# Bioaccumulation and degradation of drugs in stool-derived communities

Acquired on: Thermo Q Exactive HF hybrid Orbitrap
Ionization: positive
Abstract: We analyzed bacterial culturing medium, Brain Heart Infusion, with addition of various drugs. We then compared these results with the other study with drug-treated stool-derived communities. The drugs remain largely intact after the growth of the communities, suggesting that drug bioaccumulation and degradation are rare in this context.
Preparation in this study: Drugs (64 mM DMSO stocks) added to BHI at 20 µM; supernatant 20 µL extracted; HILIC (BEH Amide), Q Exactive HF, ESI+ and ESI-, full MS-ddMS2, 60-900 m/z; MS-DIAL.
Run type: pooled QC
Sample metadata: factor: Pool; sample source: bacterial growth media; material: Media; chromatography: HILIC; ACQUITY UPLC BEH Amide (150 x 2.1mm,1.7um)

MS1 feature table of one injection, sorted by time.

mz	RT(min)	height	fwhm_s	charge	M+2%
458.2246	2.73	1.2e6	3	-	-
868.4051	2.73	1.0e6	2	1	-
284.1969	2.73	8.3e5	2	-	-
472.2399	2.73	7.3e5	5	-	-
152.0569	2.73	5.9e5	2	-	-
409.2191	2.73	5.8e5	2	-	-
413.2030	2.73	5.3e5	3	-	-
609.2284	2.73	5.3e5	2	-	-
274.1517	2.73	4.5e5	6	-	-
608.2964	2.73	4.3e5	2	-	-
188.0917	2.73	3.9e5	4	-	-
430.2298	2.74	3.8e6	3	1	-
244.6471	2.74	2.3e6	3	2	-
528.2662	2.74	2.0e6	4	1	-
488.2875	2.74	1.8e6	2	1	-
450.2560	2.74	1.6e6	3	-	-
559.3272	2.74	9.5e5	4	-	-
282.1813	2.74	7.3e5	3	-	-
387.1511	2.74	6.9e5	3	-	-
406.1822	2.74	5.7e5	2	-	-
239.1138	2.74	4.9e5	6	-	-
472.2045	2.74	4.8e5	2	-	-
235.1189	2.74	4.8e5	6	-	-
835.4179	2.74	4.6e5	2	-	-
269.1243	2.74	4.2e5	8	-	-
357.1769	2.74	2.8e6	2	1	-
91.5521	2.74	2.3e6	2	-	-
91.5540	2.74	1.6e6	2	-	-
212.1758	2.74	1.6e6	3	-	-
251.1503	2.74	1.4e6	2	-	-
275.1351	2.74	1.1e6	2	-	-
516.2667	2.74	1.0e6	3	-	-
393.2498	2.74	8.0e5	2	-	-
338.1352	2.74	7.5e5	3	-	-
386.2035	2.74	6.6e5	3	-	-
291.6658	2.74	5.6e5	2	-	-
424.1928	2.74	5.3e5	2	-	-
288.1663	2.74	5.1e5	4	-	-
354.0787	2.74	5.0e5	2	-	-
223.1555	2.74	4.7e5	2	-	-
91.8030	2.74	4.0e5	2	-	-
266.1864	2.75	5.1e6	2	1	-
310.1398	2.75	3.0e6	2	1	-
157.0972	2.75	2.0e6	2	-	-
110.0715	2.75	1.7e6	3	-	-
595.3200	2.75	1.7e6	2	1	-
129.1023	2.75	1.3e6	2	-	-
478.2298	2.75	1.2e6	2	1	-
316.1506	2.75	1.1e6	2	-	-
375.2391	2.75	1.0e6	2	-	-
218.1136	2.75	8.8e5	4	-	-
474.3286	2.75	8.8e5	2	-	-
284.1218	2.75	7.8e5	2	-	-
64.7019	2.75	7.8e5	2	-	-
322.1433	2.75	6.8e5	2	-	-
295.2494	2.75	6.6e5	2	-	-
234.1238	2.75	4.4e5	3	-	-
484.2661	2.75	4.1e5	3	-	-
359.2652	2.76	4.4e6	6	-	-
360.1500	2.76	2.8e6	2	-	-
573.3145	2.76	2.7e6	2	1	-
231.1107	2.76	1.8e6	2	-	-
543.2774	2.76	1.4e6	2	1	-
263.1140	2.76	1.4e6	2	-	-
416.2866	2.76	1.4e6	5	-	-
659.3361	2.76	1.2e6	2	-	-
459.2204	2.76	9.1e5	2	-	-
328.1977	2.76	8.8e5	2	-	-
430.3023	2.76	8.3e5	10	-	-
562.2721	2.76	8.1e5	2	-	-
279.1452	2.76	8.1e5	2	-	-
515.2826	2.76	7.8e5	6	1	-
458.3087	2.76	6.7e5	9	-	-
326.1347	2.76	6.7e5	2	-	-
363.1872	2.76	6.4e5	4	-	-
447.2089	2.76	6.1e5	3	-	-
212.1030	2.76	6.1e5	12	-	-
674.2990	2.76	5.5e5	2	-	-
182.9852	2.76	5.5e5	14	-	-
638.4234	2.76	4.9e5	4	-	-
242.1249	2.76	4.7e5	2	-	-
224.1128	2.76	4.6e5	4	-	-
654.8626	2.76	4.6e5	2	-	-
375.6904	2.76	4.6e5	2	-	-
336.2281	2.77	3.9e6	2	1	-
142.0975	2.77	3.5e6	2	-	-
345.2498	2.77	2.7e6	2	1	-
422.2495	2.77	2.0e6	2	-	-
357.2496	2.77	1.7e6	5	1	-
557.3660	2.77	1.5e6	3	1	-
687.3331	2.77	1.4e6	3	2	-
179.1284	2.77	9.5e5	3	-	-
385.2558	2.77	8.5e5	5	-	-
438.2538	2.77	7.2e5	5	-	-
193.1316	2.77	6.6e5	4	-	-
404.7552	2.77	5.6e5	2	-	-
265.1296	2.77	5.1e5	2	-	-
125.0711	2.77	4.8e5	14	-	-
248.1131	2.77	3.9e5	4	-	-
272.1354	2.77	4.8e6	2	1	24
334.1608	2.77	4.1e6	3	1	-
375.1880	2.77	3.2e6	5	-	-
368.2295	2.77	2.8e6	2	1	-
233.1497	2.77	1.8e6	2	-	-
653.3621	2.77	1.5e6	2	-	-
304.1613	2.77	1.5e6	2	-	-
357.1882	2.77	1.5e6	2	-	-
188.0351	2.77	1.3e6	2	-	-
446.2243	2.77	1.2e6	2	-	-
287.1170	2.77	1.1e6	2	-	-
722.3177	2.77	1.1e6	4	1	-
254.6476	2.77	8.4e5	2	-	-
334.1438	2.77	6.3e5	2	-	-
718.3617	2.77	6.2e5	2	-	-
601.3194	2.77	5.5e5	2	-	-
218.1247	2.78	5.4e6	2	1	-
465.1652	2.78	4.6e6	2	1	-
374.6886	2.78	4.1e6	3	-	-
149.0267	2.78	3.8e6	2	-	-
376.1715	2.78	2.7e6	5	1	-
253.0932	2.78	2.6e6	2	-	-
231.0975	2.78	1.9e6	2	-	-
383.2036	2.78	1.9e6	2	-	-
364.1614	2.78	1.9e6	3	-	-
331.0990	2.78	1.3e6	2	-	-
180.0865	2.78	1.0e6	3	-	-
432.2078	2.78	9.5e5	2	-	-
170.1652	2.78	9.1e5	2	-	-
499.2588	2.78	8.3e5	3	-	-
444.2928	2.78	5.7e5	8	-	-
194.1393	2.78	5.5e5	2	-	-
429.7307	2.78	5.0e5	3	-	-
409.1818	2.78	3.9e5	4	-	-
340.1978	2.78	4.5e6	3	1	-
230.1860	2.78	3.8e6	2	1	-
274.0919	2.78	2.0e6	4	-	-
328.6935	2.78	1.5e6	3	2	-
502.2509	2.78	1.5e6	2	-	-
265.0849	2.78	1.4e6	3	-	-
345.1764	2.78	1.3e6	5	-	-
487.2165	2.78	1.1e6	2	-	-
408.1976	2.78	8.6e5	5	-	-
327.1662	2.78	8.5e5	6	-	-
303.1455	2.78	8.3e5	2	-	-
693.2492	2.78	7.9e5	2	-	-
454.1937	2.78	6.6e5	2	-	-
647.3245	2.78	4.5e5	2	-	-
129.1388	2.78	3.9e5	2	-	-
368.1460	2.78	3.7e5	2	-	-
389.2030	2.79	3.1e6	3	-	-
656.3801	2.79	3.0e6	3	1	-
125.0002	2.79	2.5e6	2	-	-
519.2290	2.79	2.4e6	2	-	-
263.1061	2.79	2.1e6	3	-	-
198.1236	2.79	1.9e6	2	-	-
259.2760	2.79	1.5e6	3	-	-
423.2600	2.79	1.4e6	3	-	-
64.7776	2.79	1.4e6	2	-	-
256.9523	2.79	1.3e6	2	-	-
433.1925	2.79	1.2e6	5	-	-
296.0653	2.79	1.0e6	2	-	-
361.1980	2.79	1.0e6	3	-	-
390.7521	2.79	7.7e5	3	-	-
524.2111	2.79	7.1e5	2	-	-
333.1657	2.79	7.0e5	3	-	-
623.3162	2.79	6.8e5	2	-	-
98.9847	2.79	6.7e5	2	-	-
327.0079	2.79	4.9e5	3	-	-
502.3235	2.79	4.0e5	4	-	-
184.0733	2.80	3.2e6	2	-	-
545.3079	2.80	2.5e6	2	-	-
467.2616	2.80	1.1e6	3	-	-
612.3003	2.80	1.1e6	2	-	-
650.3665	2.80	8.7e5	3	-	-
64.7787	2.80	8.3e5	2	-	-
424.2192	2.80	7.9e5	3	-	-
370.2086	2.80	7.4e5	9	-	-
404.2137	2.80	7.2e5	2	-	-
303.1548	2.80	5.8e5	3	-	-
293.1898	2.80	5.4e5	3	-	-
456.2337	2.80	5.3e5	2	-	-
430.2772	2.80	4.8e5	5	-	-
109.0689	2.80	3.1e6	2	-	-
329.1820	2.80	2.0e6	3	-	-
239.1390	2.80	1.1e6	3	-	-
440.2252	2.80	1.0e6	2	-	-
598.3920	2.80	9.6e5	1	-	-
780.4971	2.80	9.5e5	2	-	-
360.2685	2.80	8.6e5	2	-	-
573.2880	2.80	7.9e5	3	-	-
61.0326	2.80	7.9e5	2	-	-
423.2351	2.80	7.1e5	5	-	-
460.3130	2.80	7.1e5	7	-	-
297.1079	2.80	6.7e5	2	-	-
80.0250	2.80	4.0e5	16	-	-
190.1186	2.81	4.7e6	3	-	-
437.2509	2.81	4.0e6	5	-	-
333.1919	2.81	3.3e6	3	-	-
362.1557	2.81	2.9e6	3	-	-
477.2193	2.81	2.5e6	2	-	-
